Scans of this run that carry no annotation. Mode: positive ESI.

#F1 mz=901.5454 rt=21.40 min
883.5562 100.0
605.2673 56.7
623.2999 33.2
873.6082 17.4
884.6417 2.5
882.2256 2.0
855.6664 1.2
865.7845 1.1

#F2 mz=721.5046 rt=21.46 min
380.3148 100.0
184.0728 34.4
439.3887 19.5
116.0701 16.9
551.3080 6.1
378.2996 3.7
398.3260 3.7
366.3001 3.6
265.2512 3.6
566.5228 3.3
495.2375 2.5
185.0752 2.4
439.1861 1.9
350.2668 1.8

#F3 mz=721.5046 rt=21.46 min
380.3239 100.0
439.3947 19.5
566.5818 17.2
381.2776 11.2
184.1259 8.2
703.7077 7.6
565.9183 7.4
702.7822 5.4
662.5027 4.8
366.3338 4.1
398.3801 4.1
378.4486 3.8
350.3488 3.6
580.7197 2.9

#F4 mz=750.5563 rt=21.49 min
184.0729 100.0
498.3762 89.2
551.3254 77.4
607.3903 48.6
500.3944 43.8
486.3775 32.6
185.0763 32.5
495.2624 30.3
488.3945 22.7
186.0777 15.5
236.1474 14.1
477.3198 12.4
496.2277 12.3
482.3855 11.4

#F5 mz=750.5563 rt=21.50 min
663.5107 100.0
732.8048 24.9
498.4625 24.5
500.4197 17.3
486.5449 11.8
488.4778 9.6
731.9340 8.5
468.4374 7.7
609.6758 7.3
482.4592 5.9
607.5001 5.3
184.1049 4.7
692.6705 4.6
664.6919 3.3

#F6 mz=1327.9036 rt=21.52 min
664.5487 100.0
663.5566 58.9
665.5201 42.8
608.4474 33.5
552.4748 24.2
495.2784 22.5
607.4712 21.9
496.4156 21.0
551.3774 16.2
609.5551 13.0
497.3941 11.3
439.2487 6.3
553.4872 4.1
440.2500 3.8

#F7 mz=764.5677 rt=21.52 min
184.0306 100.0
185.0547 35.0
746.6750 13.3
186.0947 8.6
500.5816 8.3
623.6349 4.4
609.5988 4.2
663.6808 4.1
514.4877 4.1
486.4734 3.8
494.3260 2.8
482.4097 2.8
747.7578 2.4
728.8624 2.2

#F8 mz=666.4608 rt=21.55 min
498.2737 100.0
497.2717 94.7
554.3369 84.3
553.3346 51.7
496.2662 35.3
610.3991 30.4
441.2077 15.3
648.5913 14.8
552.3306 10.4
442.2108 9.5
278.2476 8.9
609.3986 7.2
440.2030 5.9
296.2563 5.6

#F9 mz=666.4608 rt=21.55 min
610.4414 100.0
609.5173 32.2
648.6919 19.8
554.4173 13.5
553.4045 8.4
608.6125 4.0
611.1224 3.0
552.3254 1.5
630.6826 1.1
647.7291 1.1

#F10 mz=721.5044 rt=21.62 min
380.3152 100.0
184.0729 94.4
116.0698 25.3
439.3869 18.4
566.5190 16.5
551.3060 14.3
185.0781 9.2
496.2299 7.7
303.8248 6.7
573.1825 6.5
329.1030 6.4
359.1709 6.3
204.8746 6.1
405.2971 6.0

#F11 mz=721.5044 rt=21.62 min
566.5579 100.0
380.3972 79.5
184.0937 37.0
565.6408 31.3
703.6970 29.0
381.4059 25.4
580.6293 16.8
366.3555 11.0
686.8476 7.9
685.9275 7.6
579.1458 6.7
485.5944 6.6
704.7457 6.4
702.7293 6.0

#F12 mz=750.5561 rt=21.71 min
732.6846 100.0
663.4150 74.6
731.8891 34.5
500.4060 31.9
486.3290 24.0
498.4678 23.8
733.7886 15.6
184.0676 15.2
468.4120 13.9
480.3618 13.1
609.6960 12.6
470.4167 12.0
625.6196 11.9
453.3785 11.6

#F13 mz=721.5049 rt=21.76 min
380.3149 100.0
184.0729 80.6
566.5210 32.7
439.3882 30.6
580.5322 13.9
116.0702 13.1
551.3020 9.9
495.2351 9.8
552.3119 7.1
378.3001 6.1
366.3002 5.1
203.0737 5.0
282.7902 4.6
376.3349 4.3

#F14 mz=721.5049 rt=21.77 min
380.3655 100.0
566.5901 98.8
703.6600 82.2
580.6435 80.0
565.5899 44.5
702.7282 43.9
184.1274 23.1
439.4161 21.4
579.7144 16.0
653.5150 10.1
689.7679 8.9
685.8346 8.4
665.4769 8.2
662.7806 7.8

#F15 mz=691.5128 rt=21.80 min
151.0612 100.0
164.0927 33.3
150.0772 21.2
165.0970 2.9
550.5541 1.9
143.0701 1.6
151.0840 1.6
163.1477 1.3
541.4591 1.2
231.2105 1.2
191.1788 1.0
110.0343 1.0

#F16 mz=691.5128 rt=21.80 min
151.0041 100.0
164.0115 38.3
523.4946 30.6
550.5921 24.3
673.6274 18.7
150.0142 9.7
672.6986 9.5
165.0150 3.9
655.6393 2.7
536.5739 2.0
549.5434 1.9
541.4919 1.8
674.6646 1.6
425.4281 1.4

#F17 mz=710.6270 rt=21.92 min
488.4884 100.0
692.6982 18.3
486.4916 15.7
489.4442 13.4
691.7018 2.9
487.5066 2.9
366.3005 2.0
674.6779 1.9
440.4133 1.4
665.6459 1.2
652.7904 1.2

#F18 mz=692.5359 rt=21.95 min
692.5357 100.0
164.0926 14.5
165.0968 4.4

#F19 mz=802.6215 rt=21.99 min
183.9964 100.0
184.9885 28.1
186.0517 8.8
784.7557 8.2
766.7690 1.1

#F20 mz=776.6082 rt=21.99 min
184.0339 100.0
758.8227 17.5
184.9927 14.8
186.0235 3.2
757.7096 3.0
740.6906 2.5
688.7446 1.5

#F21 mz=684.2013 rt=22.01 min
341.0174 100.0
355.0696 55.4
359.0278 40.1
221.0842 39.5
429.0881 32.6
281.0506 18.0
149.0447 16.4
225.0427 14.6
400.9842 13.8
207.0322 13.2
147.0655 12.8
266.9988 11.5
285.0092 9.4
299.0613 7.0

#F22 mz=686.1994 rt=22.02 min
343.0151 100.0
341.0172 96.1
221.0841 59.5
342.0175 54.4
355.0695 53.2
357.0671 49.6
431.0864 42.3
361.0256 41.7
359.0277 38.7
149.0446 30.8
356.0699 27.3
147.0654 23.9
225.0430 22.2
360.0279 21.9

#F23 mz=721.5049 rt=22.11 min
580.6519 100.0
380.3665 60.4
703.6807 56.9
702.6722 46.1
579.6147 33.0
439.2413 15.4
653.5180 7.6
662.6519 7.5
685.7279 7.3
665.5150 4.7
566.5198 4.3
663.5754 3.7
409.3604 3.7
684.7922 3.7

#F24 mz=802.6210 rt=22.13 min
183.9930 100.0
184.9639 30.9
784.6883 17.4
185.9928 11.8
766.7248 1.9
640.6838 1.4
785.5038 1.2

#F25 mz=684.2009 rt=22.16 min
341.0172 100.0
355.0693 52.1
221.0840 38.5
359.0276 38.5
429.0878 31.8
281.0505 16.8
149.0446 15.7
225.0426 14.2
400.9837 13.2
147.0654 13.1
207.0320 12.9
266.9986 11.7
285.0090 8.7
239.0943 7.1

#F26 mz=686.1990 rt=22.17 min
343.0148 100.0
341.0169 98.0
221.0840 58.9
357.0666 58.8
342.0176 55.5
355.0690 46.1
431.0853 41.0
361.0255 40.8
359.0279 36.1
149.0445 30.8
356.0700 29.3
147.0652 24.3
225.0425 23.2
207.0320 20.3

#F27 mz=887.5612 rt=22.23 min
575.2645 100.0
887.5650 90.6
608.2560 75.0
548.2360 65.8
515.2433 62.8
609.2601 52.4
549.2396 52.2
607.2512 34.7
593.2751 25.9
473.2323 22.2
827.5450 18.3
547.2203 17.2
859.5631 13.9
487.2480 13.0

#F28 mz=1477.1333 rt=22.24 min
1087.9937 100.0
1055.9832 74.1
1302.1765 68.9
1301.1809 63.2
1023.9500 32.4
1070.0688 26.6
1120.0233 24.2
1038.0449 17.3
1005.9744 16.1
1459.1268 10.7
1102.1179 9.7
1186.0463 9.2
1442.1243 7.0
956.0599 6.1

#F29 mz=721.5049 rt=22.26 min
703.6567 100.0
580.6204 99.6
702.6830 65.9
380.3109 56.6
579.7688 17.2
439.3324 16.6
685.7806 11.6
619.4451 10.6
653.5004 9.5
663.6301 8.6
704.5466 8.5
581.4490 8.3
378.3072 8.1
662.7682 7.7

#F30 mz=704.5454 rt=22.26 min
704.5461 100.0
164.0927 43.4
151.0613 2.9
165.0969 1.3
150.0774 0.5

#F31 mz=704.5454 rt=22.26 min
164.0696 100.0
563.5871 28.1
686.6877 7.2
685.7348 3.6
541.5511 3.5
162.0595 1.8
164.9552 1.6
491.5330 1.5
687.6210 1.4
630.6685 1.0
231.1884 1.0
688.4061 1.0

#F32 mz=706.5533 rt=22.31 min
706.5471 100.0
164.0928 48.9
165.0970 12.0
184.0732 4.5
104.1067 3.5
165.0845 1.5
151.0615 0.9
166.1011 0.7

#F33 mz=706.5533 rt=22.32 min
164.0580 100.0
165.0272 28.6
688.6968 5.0
687.6973 2.7
542.5172 1.7

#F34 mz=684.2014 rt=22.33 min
341.0169 100.0
429.0875 84.1
355.0692 74.4
221.0839 43.2
359.0274 38.1
665.6260 22.8
281.0504 18.3
225.0426 12.7
400.9834 12.4
207.0319 11.4
149.0445 11.4
147.0653 10.0
666.6031 7.7
295.1027 7.4

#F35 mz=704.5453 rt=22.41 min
164.0262 100.0
563.5847 25.0
686.7826 6.0
165.0769 4.8
685.8326 2.9
541.5289 1.5
688.5361 1.1
687.6927 1.0

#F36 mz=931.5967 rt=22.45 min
653.2955 100.0
593.2758 52.2
652.2872 39.1
931.5923 35.6
621.2723 16.8
654.3023 5.6
857.5557 3.9
594.2825 2.7
871.5712 2.0
579.2662 1.5
622.2731 1.1
566.2505 1.0

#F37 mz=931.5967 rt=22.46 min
653.3745 100.0
593.3614 25.5
899.5887 14.4
857.6391 12.6
652.5632 12.4
654.3204 9.3
871.6762 4.8
621.3942 3.3
594.3676 2.4
913.8162 1.9
858.5911 1.8
903.6115 1.4
785.8019 1.1

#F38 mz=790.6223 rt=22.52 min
184.0394 100.0
772.8060 73.9
185.0322 16.2
754.7613 6.5
498.5090 6.1
186.0317 5.6
773.7811 3.1
528.5051 3.0
772.1622 3.0
510.2490 2.4
526.3677 2.3
758.8745 1.3
480.4298 1.3
736.7573 1.3

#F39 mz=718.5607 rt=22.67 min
577.5652 100.0
164.0016 60.4
700.6413 10.3
699.7080 5.5
555.5496 3.0
701.6655 2.1
682.7277 1.4
165.0422 1.3
161.9918 1.3
578.5128 1.2

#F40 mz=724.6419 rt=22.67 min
488.4621 100.0
489.4691 13.4
486.5187 7.5
380.3804 6.1
706.7173 6.0
705.7087 2.3
381.3615 1.8
454.4613 1.7
439.4738 1.3
474.5778 1.3
502.4661 1.2

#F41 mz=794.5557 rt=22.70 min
163.9871 100.0
776.6562 73.2
368.3034 8.2
378.3262 7.7
516.4210 6.5
692.5749 5.6
379.3670 5.0
528.4030 5.0
498.4537 4.3
758.7099 4.2
515.4526 3.9
631.6426 3.6
512.3121 3.6
527.3755 3.2

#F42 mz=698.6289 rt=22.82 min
680.7047 100.0
680.0341 26.4
662.7181 12.3
681.4928 3.3
644.7166 1.3

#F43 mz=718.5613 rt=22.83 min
577.5969 100.0
164.0299 36.6
700.6743 27.1
699.7037 13.8
658.5625 5.0
701.7518 3.3
682.6367 3.2
184.0822 2.3
681.7094 2.0
461.4929 1.9
686.6942 1.7
555.5021 1.6
563.5872 1.6
690.6903 1.4

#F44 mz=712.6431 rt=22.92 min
488.5026 100.0
489.4542 12.7
460.5012 10.6
474.4882 7.2
694.7324 4.3
442.4118 2.1
693.7147 1.5
502.4830 1.3
475.4283 1.1
461.5027 1.0

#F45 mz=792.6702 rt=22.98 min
528.4803 100.0
500.4619 52.9
482.4428 27.1
510.4764 24.7
774.7146 6.1
529.4760 3.1
236.2108 2.5
501.3917 1.5

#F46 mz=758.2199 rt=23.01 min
281.0505 100.0
341.0173 70.1
415.0359 45.7
221.0841 42.9
355.0694 39.1
299.0612 38.1
149.0446 35.7
359.0277 28.1
147.0654 27.6
225.0427 14.8
429.0878 14.5
207.0320 13.9
326.9652 13.6
344.9760 9.3

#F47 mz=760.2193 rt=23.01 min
281.0505 100.0
341.0172 57.1
149.0446 51.3
221.0840 48.7
283.0477 48.5
343.0149 46.3
184.0730 45.0
417.0343 40.5
147.0654 39.7
282.0508 38.7
299.0611 37.7
355.0693 28.6
415.0355 28.2
342.0175 27.6

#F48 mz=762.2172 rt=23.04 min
184.0729 100.0
283.0475 24.4
281.0503 20.6
343.0150 18.7
149.0444 15.8
417.0339 14.1
221.0838 13.0
282.0509 12.8
147.0655 11.6
357.0666 10.4
301.0580 9.8
223.0805 9.5
341.0166 8.5
342.0172 8.3

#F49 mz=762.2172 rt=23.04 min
507.1035 100.0
505.1447 88.6
283.0139 84.5
506.1415 62.1
184.0314 59.0
431.1050 57.6
281.0053 52.5
282.0377 42.7
433.1657 37.9
744.8845 33.9
432.1778 33.3
283.9876 29.1
430.1235 25.5
743.6565 17.4

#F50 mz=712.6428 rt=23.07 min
488.4506 100.0
489.4352 21.0
694.6642 8.6
693.6917 4.3
442.4157 1.9
460.4175 1.6
474.3953 1.6
676.7513 1.1
502.5245 1.0

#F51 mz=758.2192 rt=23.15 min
281.0504 100.0
341.0171 66.5
415.0357 46.3
221.0840 43.2
299.0611 38.5
355.0693 35.0
149.0446 34.9
359.0276 27.0
147.0654 26.5
326.9651 14.0
225.0425 13.3
429.0877 13.1
207.0320 12.3
344.9757 8.3

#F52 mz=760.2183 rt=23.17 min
281.0503 100.0
149.0445 53.2
341.0168 51.0
221.0838 49.6
343.0144 46.0
283.0475 44.0
417.0344 39.4
147.0652 38.3
299.0610 35.7
282.0507 32.5
355.0692 28.0
342.0167 27.6
184.0729 25.3
415.0357 25.3

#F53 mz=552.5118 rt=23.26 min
535.5419 100.0
534.5571 79.0
517.6063 32.5
496.4368 25.4
163.1937 21.5
533.6346 19.0
189.0711 17.9
296.3334 17.9
285.2933 16.9
231.1770 15.3
149.1661 15.1
217.1402 15.0
484.3588 13.8
203.1485 13.4

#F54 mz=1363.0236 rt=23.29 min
1363.0198 100.0
380.1909 10.4
381.1942 0.9
382.2061 0.8

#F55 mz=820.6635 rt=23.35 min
640.6258 100.0
658.6353 32.4
642.6599 15.4
802.7578 11.3
276.2349 6.3
478.4570 6.2
259.1918 4.7
641.3165 3.2
628.6722 3.1
382.3793 3.1
422.3801 2.1
420.4193 1.7
294.2531 1.4
424.4193 1.3

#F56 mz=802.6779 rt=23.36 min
184.0043 100.0
640.6580 47.4
784.7165 46.0
785.6630 6.7
766.7943 4.7
715.7298 3.3
756.6468 2.2
770.7722 2.1
524.5046 1.9
767.7931 1.6
641.9103 1.5
647.8533 1.4
518.4561 1.3
744.8143 1.3

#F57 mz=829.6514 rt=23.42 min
184.0730 100.0
535.2693 27.1
551.2646 18.6
429.3719 15.5
185.0766 10.7
411.3605 10.6
534.2620 10.3
517.2583 7.7
550.2575 5.4
801.5636 3.9
811.5462 3.3

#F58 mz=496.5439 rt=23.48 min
478.5786 100.0
268.2585 30.6
479.5598 30.1
296.3663 18.7
240.2556 11.4
440.3434 7.5

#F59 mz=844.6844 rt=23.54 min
184.0729 100.0
567.2593 54.8
523.2684 21.8
185.0765 19.8
539.2640 16.1
549.2485 12.5
566.2505 11.4
186.0768 6.2
844.6865 4.9
827.5436 4.7
664.6161 3.9
495.2720 3.8
537.2480 3.7
280.2671 2.1

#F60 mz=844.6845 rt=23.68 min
184.0730 100.0
664.6234 23.7
567.2601 17.1
523.2676 16.1
844.6962 14.0
185.0763 11.9
539.2606 10.9
280.2615 10.0
682.5929 8.9
566.2591 8.7
658.2485 7.4
827.5532 6.8
401.4745 6.5
262.2525 6.3

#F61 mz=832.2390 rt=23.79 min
355.0692 100.0
281.0504 58.2
221.0839 54.5
341.0170 31.8
149.0445 24.9
299.0609 22.9
415.0358 22.6
147.0653 18.3
266.9985 16.8
285.0088 15.3
400.9837 14.0
359.0274 12.2
225.0425 12.2
184.0730 11.1

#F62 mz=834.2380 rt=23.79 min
355.0694 100.0
221.0839 75.0
357.0670 68.3
281.0505 64.8
356.0699 50.0
149.0445 42.0
147.0652 29.7
299.0613 27.8
341.0164 27.3
283.0476 24.0
266.9984 22.7
343.0150 21.6
282.0507 20.2
417.0338 20.0

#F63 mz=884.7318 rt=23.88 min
591.4513 100.0
867.7048 88.7
866.7964 68.6
607.2909 35.6
259.1349 33.0
849.7577 17.3
333.2210 12.8
848.7227 11.1
241.1999 6.8
609.5587 6.6
517.4860 4.3
852.7532 3.8
499.4253 3.7
606.1188 3.5

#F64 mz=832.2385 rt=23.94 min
355.0691 100.0
281.0502 54.0
221.0838 51.6
184.0728 38.0
341.0170 28.3
415.0359 20.9
299.0608 20.3
149.0445 19.8
147.0653 17.8
266.9984 15.3
285.0087 13.2
225.0430 10.5
359.0272 10.4
400.9856 9.6

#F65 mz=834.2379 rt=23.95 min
355.0691 100.0
221.0837 76.1
357.0670 67.5
281.0505 60.7
353.3400 52.8
356.0700 49.8
149.0444 37.3
341.0163 27.2
147.0657 24.9
283.0472 23.6
299.0618 23.2
282.0497 20.5
343.0132 19.7
223.0810 17.1

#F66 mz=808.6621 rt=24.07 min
628.6719 100.0
646.6709 27.4
790.8013 17.3
630.7023 15.0
262.2248 5.7
616.6855 4.9
629.4268 2.4
384.4374 1.7
772.7260 1.3

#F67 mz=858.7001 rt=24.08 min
840.7751 100.0
696.7307 97.3
841.7611 11.7
580.3101 8.9
822.7832 8.6
826.7291 6.3
816.8782 5.5
756.6788 3.7
812.8388 3.5
571.6061 3.3
830.6969 3.1
823.8323 3.1
184.0171 3.0
563.5840 2.9

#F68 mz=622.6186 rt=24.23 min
604.7018 100.0
300.3263 56.5
282.3280 39.6
264.3320 28.4
605.6705 12.6
265.2898 10.8
323.3953 9.1
586.7201 5.8
301.2857 3.4
267.2982 2.5
366.4268 2.2
283.3156 2.2
341.4228 2.1
574.6985 1.9

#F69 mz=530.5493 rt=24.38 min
513.5459 100.0
512.4081 57.6
494.4425 8.8
485.3292 8.7
263.2225 8.0
515.1577 5.8
496.5229 5.1
260.2605 5.0
521.0366 4.9
334.3219 4.9
495.6602 4.5
470.4576 4.4
362.3095 4.3
418.3655 4.3

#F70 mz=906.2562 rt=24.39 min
355.0695 100.0
341.0173 95.8
221.0841 73.5
281.0505 55.6
359.0279 40.8
429.0880 32.3
149.0447 30.0
225.0426 24.5
147.0654 23.2
299.0612 21.3
207.0321 20.8
415.0359 19.0
266.9988 18.2
400.9841 16.9

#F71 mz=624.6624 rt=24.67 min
606.7252 100.0
356.3937 41.9
324.3456 37.0
300.3156 35.9
323.3734 27.2
267.2458 22.0
268.2450 21.6
296.3212 10.0
325.3324 9.0
588.7029 8.0
606.0118 6.4
357.3753 4.2
269.2212 4.0
301.3174 3.3

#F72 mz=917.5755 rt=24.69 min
579.2586 100.0
639.2799 77.7
607.2540 60.5
565.2436 52.2
552.2722 35.7
885.5505 34.8
606.2462 26.7
503.2433 25.1
799.5511 18.1
521.2538 17.2
580.2672 16.2
917.5756 10.2
547.2328 9.9
858.5644 6.5

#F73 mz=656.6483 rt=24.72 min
638.6346 100.0
282.2784 27.0
300.2888 19.1
301.2924 17.2
264.2678 14.6
283.2819 13.1
620.6245 12.5
319.3026 7.9
265.2701 7.6
318.2991 6.0
302.2951 6.0
284.2843 5.3
355.3752 4.0
525.5775 3.8

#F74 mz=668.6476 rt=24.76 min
668.6439 100.0
650.6349 13.7
283.2820 13.4
282.2786 9.7
301.2925 8.6
265.2706 7.9
300.2891 6.5
264.2680 6.4
284.2849 4.4
302.2954 3.3
266.2587 3.3
632.6241 2.6
253.2714 1.8
385.3865 1.8

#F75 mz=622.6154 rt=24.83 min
267.2675 100.0
323.3302 89.3
312.3260 8.1
295.2991 4.8
356.3884 3.7
604.6531 3.2
300.3257 3.0
594.6429 2.7
95.0852 2.3
604.5854 2.2
284.2941 2.1
123.1162 1.8
300.2899 1.8
282.2782 1.8

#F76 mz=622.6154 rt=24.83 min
323.3112 100.0
267.2104 73.8
604.6403 72.3
356.4413 11.1
300.3306 10.4
312.2879 6.8
295.2571 5.4
408.4328 3.8
605.7532 3.0
338.3658 2.7
594.8358 2.6
324.1650 2.1
593.8130 2.1
340.3336 2.1

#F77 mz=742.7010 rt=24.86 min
742.7014 100.0
724.6660 94.5
723.7292 31.5
725.5819 18.0
684.6672 7.6
706.7266 6.3
472.4920 5.4
707.6193 4.7
475.4048 4.1
486.4641 4.1
683.6600 4.0
681.7213 4.0
666.6469 3.9
696.7530 3.7

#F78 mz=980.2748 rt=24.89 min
281.0505 100.0
341.0173 91.9
221.0841 83.8
355.0694 77.9
149.0447 43.5
359.0279 41.2
299.0612 40.1
415.0359 37.8
147.0654 31.9
225.0426 27.9
207.0321 26.6
429.0880 20.3
266.9986 17.4
239.0943 15.8

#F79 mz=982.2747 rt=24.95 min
221.0839 100.0
281.0503 88.6
341.0169 71.9
355.0692 54.4
149.0446 52.1
147.0652 37.9
299.0612 33.8
343.0152 31.5
282.0509 30.8
322.2733 30.2
207.0319 29.2
359.0274 28.7
356.0690 27.4
342.0175 27.1

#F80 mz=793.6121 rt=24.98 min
775.7081 100.0
761.5975 21.2
355.1465 12.1
197.0369 11.3
743.5831 10.2
757.7517 7.2
729.6792 6.7
527.3323 5.9
669.6078 5.1
601.4302 4.9
643.5950 4.7
683.5289 4.5
776.5802 4.2
737.6624 4.1

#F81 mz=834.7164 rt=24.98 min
816.7972 100.0
817.7142 24.0
563.4843 16.2
547.5180 8.6
799.7337 7.8
569.5112 6.9
545.5140 4.9
798.8057 4.7
567.4802 4.4
549.4736 2.1
802.7551 1.7
465.4767 1.5
561.5649 1.5
806.7649 1.4

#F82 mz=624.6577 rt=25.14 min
606.6703 100.0
356.3873 29.5
300.2978 24.1
607.5975 1.8
588.6803 1.6
284.2795 1.6
328.3088 1.5
301.2624 1.1

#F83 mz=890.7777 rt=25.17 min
872.9175 100.0
873.7874 63.7
855.8012 30.3
597.6425 26.9
596.5685 19.4
595.5488 15.6
599.6564 10.6
573.5439 7.4
598.6380 5.8
575.6864 5.2
854.7908 5.1
594.5595 4.7
612.2540 4.6
846.8933 4.2

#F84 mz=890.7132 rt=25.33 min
873.7480 100.0
595.5041 34.1
597.4990 33.3
872.8660 32.3
594.5038 27.9
596.5120 24.2
593.5253 10.3
855.7887 6.4
871.9329 5.2
598.5061 4.2
599.4863 3.9
855.1393 3.4
335.2630 2.6
336.2452 2.4

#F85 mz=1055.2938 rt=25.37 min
1039.9609 100.0
1038.9629 80.9
355.0602 15.4
772.6869 12.6
1020.8955 12.2
580.5082 11.0
814.7611 10.7
282.0415 10.5
530.5958 10.4
281.0726 10.4
692.4683 10.2
629.5891 9.9
356.1970 9.7
611.4283 9.3

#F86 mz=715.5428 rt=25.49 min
696.7402 100.0
697.7101 91.0
529.4943 7.4
227.0734 6.7
678.7670 6.3
541.5297 5.6
591.4412 5.2
679.7083 5.0
633.5236 5.0
187.1293 4.8
659.4856 4.7
225.0605 4.6
698.5616 4.5
605.5829 4.4

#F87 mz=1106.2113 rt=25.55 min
553.6097 100.0
554.6127 50.6
552.6065 49.9
296.3304 3.7
297.3342 3.3
535.6034 1.4
536.6058 1.0

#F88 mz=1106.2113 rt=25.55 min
553.6539 100.0
552.6759 49.9
554.6148 49.5

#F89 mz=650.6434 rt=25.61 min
340.3565 100.0
650.6362 72.1
323.3302 47.3
295.2989 45.6
632.6326 17.5
284.2943 9.3
322.3456 8.2
266.2837 5.6
300.2891 5.3
282.2789 5.0
351.3607 4.2
384.3825 4.0
264.2680 3.3
267.2682 3.3

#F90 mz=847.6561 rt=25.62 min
829.8692 100.0
829.1093 22.9
811.8994 9.3
689.6188 8.7
830.7465 7.6
581.5098 6.1
635.5477 4.3
819.8053 2.7
621.5366 2.5
691.6698 2.4
569.5170 2.2
567.5289 2.2
803.8428 1.8
543.4175 1.8

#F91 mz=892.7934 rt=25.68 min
875.7835 100.0
875.0812 41.1
597.5478 35.5
596.5443 25.9
599.5543 19.7
598.5461 16.4
595.5175 12.6
857.7640 11.3
594.5098 6.4
601.5508 4.9
600.5530 4.3
873.9596 3.1
856.7460 2.5
860.8635 2.2

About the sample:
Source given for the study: soil microbial community
MS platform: LTQ Orbitrap Velos Pro
Preparation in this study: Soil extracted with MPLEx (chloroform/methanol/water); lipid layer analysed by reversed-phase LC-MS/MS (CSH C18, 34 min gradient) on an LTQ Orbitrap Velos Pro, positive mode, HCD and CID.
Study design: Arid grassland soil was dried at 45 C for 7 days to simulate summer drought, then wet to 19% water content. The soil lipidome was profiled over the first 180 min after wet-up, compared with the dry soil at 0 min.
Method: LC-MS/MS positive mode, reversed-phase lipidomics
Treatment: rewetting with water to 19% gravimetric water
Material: arid grassland soil
Time: 180 min after wet-up
Title: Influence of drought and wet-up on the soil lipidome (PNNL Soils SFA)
